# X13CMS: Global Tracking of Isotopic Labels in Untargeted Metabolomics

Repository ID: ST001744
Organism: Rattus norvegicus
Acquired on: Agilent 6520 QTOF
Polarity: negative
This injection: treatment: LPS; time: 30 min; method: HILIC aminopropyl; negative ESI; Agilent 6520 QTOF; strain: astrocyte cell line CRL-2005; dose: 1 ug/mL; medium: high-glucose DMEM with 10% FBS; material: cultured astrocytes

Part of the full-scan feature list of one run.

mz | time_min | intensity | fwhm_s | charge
284.095 | 11.54 | 3.0e3 | 21 | -
288.087 | 11.55 | 5.1e3 | 38 | -
315.095 | 11.55 | 4.5e3 | 52 | -
786.290 | 11.55 | 2.6e3 | 32 | 1
515.184 | 11.59 | 6.2e3 | 53 | -
445.130 | 11.59 | 2.8e3 | 45 | -
166.066 | 11.59 | 2.5e3 | 7 | -
415.150 | 11.60 | 7.1e3 | 69 | -
582.201 | 11.60 | 6.2e3 | 51 | 1
385.148 | 11.60 | 4.8e3 | 85 | -
303.120 | 11.60 | 3.2e3 | 9 | -
352.130 | 11.62 | 1.0e4 | 55 | -
205.086 | 11.62 | 6.3e3 | 62 | -
586.221 | 11.62 | 2.4e3 | 53 | -
560.219 | 11.63 | 8.6e3 | 45 | -
208.070 | 11.66 | 4.3e3 | 274 | -
443.165 | 11.68 | 2.6e3 | 71 | -
713.269 | 11.69 | 5.4e3 | 44 | -
561.222 | 11.69 | 3.2e3 | 45 | -
241.215 | 11.72 | 2.4e3 | 74 | -
288.088 | 11.74 | 3.7e3 | 14 | -
323.112 | 11.74 | 2.7e3 | 12 | -
215.135 | 11.74 | 2.3e3 | 5 | -
336.146 | 11.76 | 2.7e3 | 10 | -
166.071 | 11.76 | 2.4e3 | 27 | -
358.133 | 11.76 | 2.4e3 | 53 | -
442.164 | 11.77 | 7.8e3 | 68 | -
226.064 | 11.79 | 2.9e3 | 16 | -
510.185 | 11.79 | 2.4e3 | 62 | -
279.092 | 11.80 | 5.7e3 | 10 | -
691.287 | 11.80 | 4.5e3 | 38 | -
177.039 | 11.82 | 4.2e3 | 72 | -
302.096 | 11.82 | 2.9e3 | 65 | -
416.152 | 11.82 | 2.4e3 | 69 | -
217.053 | 11.84 | 5.6e3 | 39 | -
202.108 | 11.84 | 3.3e3 | 56 | -
118.070 | 11.87 | 4.9e3 | 13 | -
844.338 | 11.87 | 3.3e3 | 42 | -
728.356 | 11.87 | 2.6e3 | 62 | -
262.127 | 11.87 | 2.3e3 | 7 | -
286.099 | 11.88 | 3.6e3 | 199 | -
822.354 | 11.90 | 2.5e3 | 38 | -
509.181 | 11.91 | 7.6e3 | 82 | -
317.121 | 11.91 | 4.2e3 | 79 | -
376.139 | 11.91 | 2.3e3 | 35 | -
91.054 | 11.93 | 3.3e3 | 61 | -
303.118 | 11.93 | 2.3e3 | 22 | -
454.146 | 11.94 | 3.4e3 | 39 | -
336.150 | 11.96 | 2.6e3 | 20 | -
640.250 | 11.98 | 4.8e3 | 74 | -
236.084 | 11.98 | 3.2e3 | 82 | -
618.267 | 11.99 | 8.0e3 | 64 | -
596.285 | 11.99 | 2.4e3 | 70 | -
727.354 | 12.01 | 5.7e3 | 70 | -
202.110 | 12.01 | 3.1e3 | 13 | -
418.138 | 12.02 | 2.6e3 | 80 | -
749.336 | 12.04 | 5.4e3 | 78 | -
454.151 | 12.04 | 3.3e3 | 9 | -
226.059 | 12.04 | 2.7e3 | 62 | -
118.066 | 12.05 | 4.2e3 | 12 | -
279.100 | 12.07 | 4.1e3 | 10 | -
218.047 | 12.07 | 2.2e3 | 8 | -
215.098 | 12.10 | 2.8e3 | 10 | -
662.232 | 12.10 | 2.3e3 | 78 | 1
271.085 | 12.12 | 6.9e3 | 369 | -
156.002 | 12.12 | 4.2e3 | 378 | -
619.270 | 12.12 | 2.6e3 | 74 | -
488.183 | 12.13 | 3.8e3 | 121 | -
218.052 | 12.13 | 2.3e3 | 11 | -
771.317 | 12.18 | 3.6e3 | 83 | -
147.064 | 12.21 | 6.8e3 | 54 | -
323.126 | 12.23 | 5.5e3 | 57 | -
318.117 | 12.23 | 4.3e3 | 172 | -
194.066 | 12.23 | 4.1e3 | 84 | -
373.130 | 12.24 | 9.0e3 | 62 | -
101.055 | 12.24 | 3.9e3 | 30 | -
454.153 | 12.24 | 3.2e3 | 16 | -
269.121 | 12.26 | 8.6e3 | 100 | -
378.140 | 12.29 | 5.1e3 | 79 | -
404.135 | 12.29 | 3.4e3 | 68 | -
281.246 | 12.30 | 4.8e3 | 401 | -
177.035 | 12.32 | 4.3e3 | 69 | -
245.095 | 12.34 | 3.2e3 | 118 | -
346.125 | 12.34 | 2.5e3 | 24 | -
341.114 | 12.34 | 2.4e3 | 22 | -
880.405 | 12.34 | 2.3e3 | 76 | 1
218.047 | 12.35 | 2.8e3 | 42 | -
153.065 | 12.37 | 6.9e3 | 66 | -
214.050 | 12.38 | 2.8e3 | 75 | -
118.046 | 12.40 | 2.9e3 | 9 | -
224.063 | 12.40 | 2.3e3 | 78 | -
245.097 | 12.41 | 2.5e3 | 29 | -
902.386 | 12.41 | 2.4e3 | 82 | 1
157.000 | 12.45 | 3.7e3 | 61 | -
202.109 | 12.48 | 3.0e3 | 23 | -
350.092 | 12.49 | 3.7e3 | 9 | -
121.029 | 12.51 | 9.0e3 | 84 | 1
217.043 | 12.55 | 2.9e3 | 8 | -
454.151 | 12.55 | 2.9e3 | 9 | -
229.128 | 12.57 | 2.5e3 | 129 | -
202.112 | 12.57 | 2.3e3 | 28 | -
269.244 | 12.57 | 2.2e3 | 85 | -
255.130 | 12.60 | 2.3e3 | 6 | -
454.146 | 12.62 | 3.0e3 | 36 | -
61.020 | 12.63 | 4.2e3 | 336 | -
118.072 | 12.63 | 2.4e3 | 18 | -
350.091 | 12.65 | 3.1e3 | 24 | -
245.095 | 12.65 | 3.1e3 | 45 | -
260.981 | 12.66 | 1.1e4 | 56 | -
258.981 | 12.66 | 1.1e4 | 59 | -
226.054 | 12.66 | 2.5e3 | 10 | -
229.132 | 12.66 | 2.4e3 | 9 | -
284.265 | 12.68 | 8.3e3 | 416 | -
217.039 | 12.68 | 3.5e3 | 23 | -
219.074 | 12.70 | 3.6e3 | 55 | -
350.097 | 12.70 | 2.9e3 | 9 | -
381.183 | 12.71 | 2.4e3 | 57 | -
144.992 | 12.77 | 2.5e3 | 221 | -
340.109 | 12.79 | 4.6e3 | 65 | -
68.996 | 12.79 | 3.0e3 | 224 | -
118.048 | 12.80 | 3.3e3 | 18 | -
338.141 | 12.80 | 3.3e3 | 67 | -
201.122 | 12.85 | 5.4e3 | 77 | -
355.102 | 12.85 | 2.6e3 | 40 | -
215.100 | 12.88 | 2.5e3 | 17 | -
323.122 | 12.88 | 2.4e3 | 9 | -
194.063 | 12.88 | 2.4e3 | 10 | -
257.037 | 12.91 | 2.8e3 | 41 | -
177.038 | 12.93 | 3.1e3 | 44 | -
194.988 | 12.95 | 2.9e3 | 254 | -
152.041 | 12.96 | 1.0e4 | 78 | -
316.144 | 12.96 | 6.9e3 | 118 | -
567.229 | 12.96 | 6.6e3 | 63 | 1
99.008 | 12.98 | 5.7e3 | 100 | -
253.215 | 12.98 | 2.4e3 | 250 | -
589.212 | 13.01 | 4.8e3 | 62 | 1
677.318 | 13.02 | 4.1e3 | 61 | -
118.049 | 13.02 | 3.4e3 | 38 | -
514.203 | 13.02 | 3.2e3 | 86 | -
221.011 | 13.04 | 3.5e3 | 69 | -
698.297 | 13.05 | 8.3e3 | 59 | 1
393.199 | 13.05 | 3.2e3 | 75 | -
720.280 | 13.05 | 2.9e3 | 51 | -
354.091 | 13.05 | 2.7e3 | 38 | -
284.114 | 13.07 | 9.9e3 | 93 | -
343.127 | 13.07 | 2.2e3 | 15 | -
312.129 | 13.09 | 5.5e3 | 84 | -
201.037 | 13.09 | 5.3e3 | 84 | -
125.022 | 13.09 | 3.9e3 | 113 | -
281.089 | 13.09 | 3.3e3 | 126 | -
851.348 | 13.09 | 3.0e3 | 42 | 1
654.335 | 13.13 | 9.3e3 | 66 | 1
785.403 | 13.13 | 6.8e3 | 57 | 1
132.066 | 13.13 | 6.6e3 | 105 | -
807.384 | 13.13 | 5.1e3 | 50 | 1
305.094 | 13.13 | 4.1e3 | 56 | -
437.165 | 13.13 | 3.4e3 | 60 | -
361.119 | 13.13 | 2.8e3 | 85 | -
666.251 | 13.13 | 2.6e3 | 52 | 1
829.366 | 13.15 | 4.4e3 | 53 | -
435.292 | 13.15 | 3.4e3 | 97 | 1
1069.521 | 13.15 | 2.5e3 | 45 | 1
458.147 | 13.15 | 2.4e3 | 54 | -
523.265 | 13.16 | 5.2e3 | 64 | 1
157.060 | 13.18 | 5.7e3 | 50 | -
341.109 | 13.18 | 3.5e3 | 60 | -
358.115 | 13.18 | 3.5e3 | 27 | -
343.130 | 13.18 | 2.3e3 | 8 | -
167.047 | 13.20 | 7.1e3 | 179 | -
960.434 | 13.20 | 2.3e3 | 47 | 1
414.178 | 13.21 | 4.0e3 | 77 | -
282.115 | 13.21 | 3.2e3 | 55 | -
335.147 | 13.21 | 2.4e3 | 7 | -
262.131 | 13.23 | 6.2e3 | 91 | -
472.173 | 13.23 | 5.3e3 | 53 | -
226.055 | 13.23 | 2.8e3 | 46 | -
382.134 | 13.27 | 3.1e3 | 95 | -
87.043 | 13.27 | 2.5e3 | 79 | -
115.046 | 13.29 | 3.6e3 | 8 | -
160.006 | 13.30 | 2.6e3 | 23 | -
734.275 | 13.37 | 2.5e3 | 22 | -
603.207 | 13.38 | 3.1e3 | 24 | -
581.224 | 13.41 | 6.0e3 | 29 | 1
712.293 | 13.41 | 4.0e3 | 27 | 1
450.156 | 13.43 | 5.8e3 | 32 | 1
452.147 | 13.43 | 2.6e3 | 60 | -
263.061 | 13.45 | 2.3e3 | 11 | -
319.089 | 13.51 | 3.0e3 | 35 | -
263.065 | 13.51 | 2.2e3 | 9 | -
514.274 | 13.52 | 2.7e3 | 44 | -
321.084 | 13.52 | 2.3e3 | 26 | -
237.014 | 13.55 | 3.2e3 | 58 | -
190.018 | 13.57 | 6.8e3 | 54 | -
821.385 | 13.60 | 2.4e3 | 14 | 1
160.006 | 13.62 | 2.5e3 | 8 | -
1274.541 | 13.65 | 2.4e3 | 31 | -
242.057 | 13.66 | 3.2e3 | 18 | -
226.051 | 13.66 | 2.7e3 | 44 | -
1083.517 | 13.68 | 5.1e3 | 32 | -
379.076 | 13.68 | 2.5e3 | 19 | -
